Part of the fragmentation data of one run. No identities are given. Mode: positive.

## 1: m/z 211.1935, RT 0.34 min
strong (>30%): 88.1092
weak (<5%): 149.0533 169.0944 165.0401

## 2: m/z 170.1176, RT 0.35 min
strong (>30%): 152.1012 135.0759 107.0830
medium (5-30%): 142.1176 83.0848 97.0986 125.0853 79.0515 104.9880 153.0809 124.1052 55.0526 93.0646 124.1155 92.0460 125.1014 100.1077 97.1086 91.0476 153.0931 65.0408
weak (<5%): 128.0397 55.0598 67.0593 93.0533 125.0917 117.0655 105.0635

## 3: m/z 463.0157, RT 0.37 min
strong (>30%): 299.0087 135.0023 463.0148
medium (5-30%): 217.0808 381.0913 217.0048 299.0845 268.9953
weak (<5%): 186.9931 299.1224 381.1871

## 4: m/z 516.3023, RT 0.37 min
strong (>30%): 270.0018 268.9977 434.0081 186.9949 187.9986
medium (5-30%): 104.9930 352.0092 433.0051 432.9857 351.0015
weak (<5%): 105.9964 434.1685 385.1723 352.1010 499.3413

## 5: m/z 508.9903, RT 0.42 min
strong (>30%): 344.9857 262.9812 427.1427
medium (5-30%): 426.9993 189.0979 397.0407 104.9932 123.0594 427.1076 449.1837
weak (<5%): 262.8918 399.0594 187.1022 287.0716 446.8907 447.1414 409.1614 345.0508 387.1935 507.3875 449.0281 387.1721 267.0756

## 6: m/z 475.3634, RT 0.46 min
strong (>30%): 475.3634 376.2602 88.1134
medium (5-30%): 89.1165 100.1138
weak (<5%): 302.1866 88.0771

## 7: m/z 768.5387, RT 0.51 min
strong (>30%): 376.2584 393.2851
medium (5-30%): 768.5353 751.5109
weak (<5%): 375.0646

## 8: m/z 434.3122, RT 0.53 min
strong (>30%): 434.3127
medium (5-30%): 417.2160 59.0633
weak (<5%): 119.0864 120.0885 389.1866 135.0798 136.0825 376.2618 121.0920 105.0714 282.1442 283.1479 416.2053 388.1848 374.2433 107.0854

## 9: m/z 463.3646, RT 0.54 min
strong (>30%): 463.3634 88.1134
medium (5-30%): 376.2595

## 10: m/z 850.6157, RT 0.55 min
strong (>30%): 475.3636
medium (5-30%): 850.6180 376.2596
weak (<5%): 790.4626

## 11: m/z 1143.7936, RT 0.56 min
strong (>30%): 768.5368 393.2857 376.2587 1143.7898 751.5089

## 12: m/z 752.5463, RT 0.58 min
strong (>30%): 377.2619 376.2591

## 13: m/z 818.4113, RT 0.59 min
strong (>30%): 415.2113 432.2366 818.4119
medium (5-30%): 387.1799 404.2062 119.0851 281.1372
weak (<5%): 135.0800

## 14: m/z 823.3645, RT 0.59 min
strong (>30%): 437.1926 823.3661
medium (5-30%): 409.1610

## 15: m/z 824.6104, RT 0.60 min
strong (>30%): 438.1959 437.1929 449.3463
medium (5-30%): 409.1612 410.1651

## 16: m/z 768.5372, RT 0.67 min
strong (>30%): 376.2593 393.2862
medium (5-30%): 768.5365 751.5115

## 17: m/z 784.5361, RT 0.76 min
strong (>30%): 376.2592 393.2859 392.2558
medium (5-30%): 784.5323 767.5125 409.2831 767.4894
weak (<5%): 375.2535

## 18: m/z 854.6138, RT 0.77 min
strong (>30%): 463.3661 479.3593
weak (<5%): 439.2058 88.1131

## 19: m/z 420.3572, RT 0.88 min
strong (>30%): 420.3562 88.1137
medium (5-30%): 313.0077 385.3417 325.0388 367.3348 240.1343 300.1512 403.2339 355.0901 403.2735 325.0538 385.2686
weak (<5%): 240.9524 255.9726 100.1120 403.3468 337.2191 321.1489 282.9602 57.0731 245.1573 268.9789 309.0422 297.0056 266.9601 199.1477 149.0209

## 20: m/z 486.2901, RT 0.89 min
strong (>30%): 486.2877
medium (5-30%): 100.1126 88.1136 387.1791
weak (<5%): 469.1743 426.1973 469.2229 83.0893 365.3243 468.1969 365.3136 427.2657 426.1666 426.2715 469.2557 105.0730 405.3481 102.1327 149.0356 83.0834 451.3227 445.2504 111.0933 380.1810 303.9852 55.0553 365.1263 89.1175

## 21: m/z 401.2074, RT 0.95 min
strong (>30%): 401.2098 59.0635
medium (5-30%): 88.1129 296.9548
weak (<5%): 341.0966 272.1580 340.9737 214.9553 89.1161 341.2109 383.3286 342.9619

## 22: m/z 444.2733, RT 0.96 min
strong (>30%): 102.1285 444.2751
medium (5-30%): 315.1784 100.1162 217.9666
weak (<5%): 230.2503 427.3119 306.2408 175.9173 185.1159 165.0860

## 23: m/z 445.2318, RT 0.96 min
strong (>30%): 445.2323 102.1271
medium (5-30%): 103.1319 333.0937 296.9865 385.1457 59.0616
weak (<5%): 428.3439 230.2470 202.9560 88.1150 341.0161 316.1725 101.1147 202.9651 100.1102 384.9661 162.0278 324.9550 323.0268

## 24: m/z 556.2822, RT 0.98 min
strong (>30%): 511.2233 556.2812
medium (5-30%): 393.1439 371.2252 433.1696
weak (<5%): 119.0873 539.4150 177.1090 315.0956 257.1371 397.1404 433.2028 215.0460

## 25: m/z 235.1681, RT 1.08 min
strong (>30%): 235.1669
medium (5-30%): 179.1051 216.9475 218.1099
weak (<5%): 57.0711 179.1294 175.0163 98.9756 118.1214 193.1326 217.1513 91.0531 193.1081 123.0435 57.0789

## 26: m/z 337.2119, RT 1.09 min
strong (>30%): 59.0620
medium (5-30%): 254.1592 216.9519 279.0924 238.1574 277.0142 256.9620
weak (<5%): 240.1487 206.0875 84.0789 102.1283 151.0869 151.1163 142.0858

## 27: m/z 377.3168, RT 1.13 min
strong (>30%): 256.9643 377.3146
medium (5-30%): 304.2264 317.0204
weak (<5%): 274.9761 238.1816 98.9758 261.0404 123.1141 214.9552 342.2827

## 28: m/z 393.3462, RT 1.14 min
strong (>30%): 376.2598 393.3481
medium (5-30%): 320.2577
weak (<5%): 302.1869 293.1874 209.1293

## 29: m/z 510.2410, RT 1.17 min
strong (>30%): 493.2151
medium (5-30%): 375.1355 415.1642 510.2404
weak (<5%): 297.0865 119.0840

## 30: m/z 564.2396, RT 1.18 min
strong (>30%): 503.1835 564.2428
medium (5-30%): 367.1943 413.1861 519.2396
weak (<5%): 133.0662 547.2982 136.9306 413.2124 547.2685

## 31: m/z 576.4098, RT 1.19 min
strong (>30%): 576.4037 496.4216
medium (5-30%): 479.3867 435.2548 559.3802 559.3564 533.2140 177.1150 479.2014 533.2393 531.1942 517.2588
weak (<5%): 447.2570 277.2154 133.0874 89.0667 321.2425 265.1633 455.1891 393.2947 165.0994 531.1734 487.2240 479.1792 479.4419 88.1228 335.1030 303.1056

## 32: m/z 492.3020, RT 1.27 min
strong (>30%): 492.3038
medium (5-30%): 475.2949 363.1759 419.2405
weak (<5%): 448.2419 102.1289 251.0457 475.3157 307.1130 474.2782 411.1125 343.1620 307.0981 299.1122 184.0740 448.2194 419.2027 104.1055 348.1583

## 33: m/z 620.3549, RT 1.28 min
strong (>30%): 620.3595
medium (5-30%): 540.4440 88.1138 523.4064
weak (<5%): 603.4080 533.3441 540.4818 523.4569 415.2437 89.0632 277.2108

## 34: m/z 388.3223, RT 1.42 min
strong (>30%): 88.1134 371.3161
medium (5-30%): 371.2271 268.1644 129.0556 100.1112 174.1233 147.0636 111.0452 102.1298 241.1819 259.1943 268.0904
weak (<5%): 370.2753 173.1292 286.9196 55.0658 255.2242 121.1000 310.0960 269.2460 371.2563 101.0606 335.1962 119.0824 59.0636

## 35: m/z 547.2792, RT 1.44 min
strong (>30%): 530.3757 547.2786
medium (5-30%): 184.0712 404.2343 292.2328 59.0621 133.0869 177.1132 403.2323 291.2273 487.1760 165.0902
weak (<5%): 185.0807 248.2126 529.3840 383.1386 247.2068 89.0605 210.1179 424.9546 318.2508 316.1936 360.2066 134.0893 209.1181 119.0865

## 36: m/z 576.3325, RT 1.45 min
strong (>30%): 576.3304
medium (5-30%): 88.1138 496.4206
weak (<5%): 479.3877 489.2294 518.3231 559.4084 283.1668 516.2332 277.2175 133.0831 435.3050

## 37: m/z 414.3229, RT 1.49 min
strong (>30%): 88.1132 397.2935 271.1541
medium (5-30%): 102.1277 121.0650 165.0906 209.1154 133.0862
weak (<5%): 317.3088 89.0600 353.9396 291.2291 100.1121 294.1830 302.1416 177.1106 334.3327 247.2028 337.2331 71.0879 227.1306 327.1983 107.0712 85.1032

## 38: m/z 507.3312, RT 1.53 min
strong (>30%): 507.3284 490.2285
medium (5-30%): 367.1974 427.3331 249.1132
weak (<5%): 351.2253 370.1613 250.1196 105.0680 477.3083 407.1811 505.7453 447.1997 106.0715 384.1675 373.2035 366.2965 449.2024 420.2299 505.6961 462.2918 449.1852 471.3196 88.1179

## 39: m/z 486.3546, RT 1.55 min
strong (>30%): 486.3551
medium (5-30%): 367.1913 88.1128 368.1938 387.1692 367.2343 100.1144 296.3045 315.1756
weak (<5%): 366.0073 247.2033 296.2875 426.2152 105.0720 155.0197 125.1040 123.1150 441.1565 399.2581 338.9768

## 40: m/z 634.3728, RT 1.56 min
strong (>30%): 634.3698
medium (5-30%): 554.4672 617.4340
weak (<5%): 537.4475 88.1129 575.2721 537.4928 493.3351 554.4432 574.2227 475.3331 374.2125 575.2888 184.0672 451.2888 617.1921 518.3368 132.1163 177.1149 351.2129 133.0900 291.2263 599.3871 599.4079 572.1432 247.2038 132.1397 104.1042

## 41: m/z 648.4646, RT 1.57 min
strong (>30%): 648.4651
medium (5-30%): 631.4346
weak (<5%): 305.2425 463.3399 551.4723 261.2232 184.0724 133.0854 287.2256 589.2934 349.2796 211.1324 177.1128 507.3173 491.2839 465.2748 491.3308 89.0606 561.2522 121.0637 253.1436 397.2386

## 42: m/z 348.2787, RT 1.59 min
strong (>30%): 348.2805 331.0043
medium (5-30%): 254.9947 98.9851 252.9970 313.2360 113.0614 176.9894 129.0499 331.2852 174.9914
weak (<5%): 331.2458 265.1713 313.2728 201.1137 313.2847 313.2997 88.1147 288.1370 123.0802 179.1213 161.1324 331.1610 287.9489 105.0729 100.1097 210.9467 81.0699

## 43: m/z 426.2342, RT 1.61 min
strong (>30%): 367.1935
medium (5-30%): 368.1955 100.1124 409.2715 426.2301
weak (<5%): 409.3360 88.1112 391.3190 385.1729 271.0977

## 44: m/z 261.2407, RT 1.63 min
strong (>30%): 98.9764 140.0024 201.0596 160.0367 99.9779
medium (5-30%): 141.0056 159.0309 158.9957 159.9992 243.2156 178.0524 201.0261 244.1106 88.1181 150.0659 220.0507 102.1298 173.1388
weak (<5%): 54.9875 145.1018 99.0011 159.9723 159.0382 141.0438 200.0532

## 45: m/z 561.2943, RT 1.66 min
strong (>30%): 561.2944
medium (5-30%): 501.1784 59.0635 544.3841
weak (<5%): 501.1544 544.4067 404.2381 501.2686 460.1729 459.1253 306.2542 501.1195 423.0801 526.3572 441.2412 305.2313 441.1152 357.2590 519.3250 502.2408 498.2443 261.2422 89.1187

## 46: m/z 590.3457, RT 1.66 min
strong (>30%): 590.3448
medium (5-30%): 88.1126 510.4323 493.4067
weak (<5%): 486.1592 531.2273 486.1399 573.3944 510.4651 503.2308 442.1726 441.1656 407.2487 283.1689 530.1484 493.4339 528.1478 519.4103 133.0850 367.1978

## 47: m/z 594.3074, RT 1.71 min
strong (>30%): 594.3085
medium (5-30%): 534.2939 184.0727 431.1825
weak (<5%): 419.1784 550.1664 478.2675 475.1977 162.9492 104.1081 478.2527 550.1512 427.3378 534.2385 419.1954 222.9688 535.2249 535.2814 534.1945 472.1423 236.9901 300.2816 102.1294 86.1005 146.9838 88.1141 535.2601 124.9977

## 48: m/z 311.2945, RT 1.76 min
strong (>30%): 294.2060 293.2227 276.1918 221.1113 212.1343 224.1368 199.1207 182.0942
medium (5-30%): 277.1672 277.1843 266.1804 84.0855 221.1263 114.0583 167.1425 164.0729 151.1546 293.1426 109.0988 59.0659 220.1295 210.1170 294.1871 161.0954 137.1323 88.1150 83.0880 69.0687

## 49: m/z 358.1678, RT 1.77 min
strong (>30%): 341.0932 358.1691 256.9639
medium (5-30%): 88.1139 340.1603 300.2883 229.0356
weak (<5%): 326.2212 152.0605 165.0689 275.1045 228.0800 102.1284 341.1517 317.0189

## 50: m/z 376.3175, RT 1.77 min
strong (>30%): 376.3167
medium (5-30%): 256.9640
weak (<5%): 341.2690 88.1109 293.1910 327.1890 316.0085 302.2121 341.2977 123.1141

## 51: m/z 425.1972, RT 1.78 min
strong (>30%): 425.1969
medium (5-30%): 408.3374
weak (<5%): 239.1461 365.1656 240.1600 134.0949 367.1994 89.0668 88.1133 133.0870 408.2842 408.3070 407.2354 304.9529 102.1305 100.1151 59.0683

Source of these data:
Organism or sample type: Mus musculus
Health: control
Enos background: +/+
Material: retina
Genotype: db/m
Dataset: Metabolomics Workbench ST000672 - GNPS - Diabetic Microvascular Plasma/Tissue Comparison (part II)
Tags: Metabolomics Workbench, ST000672, MS analysis
Repository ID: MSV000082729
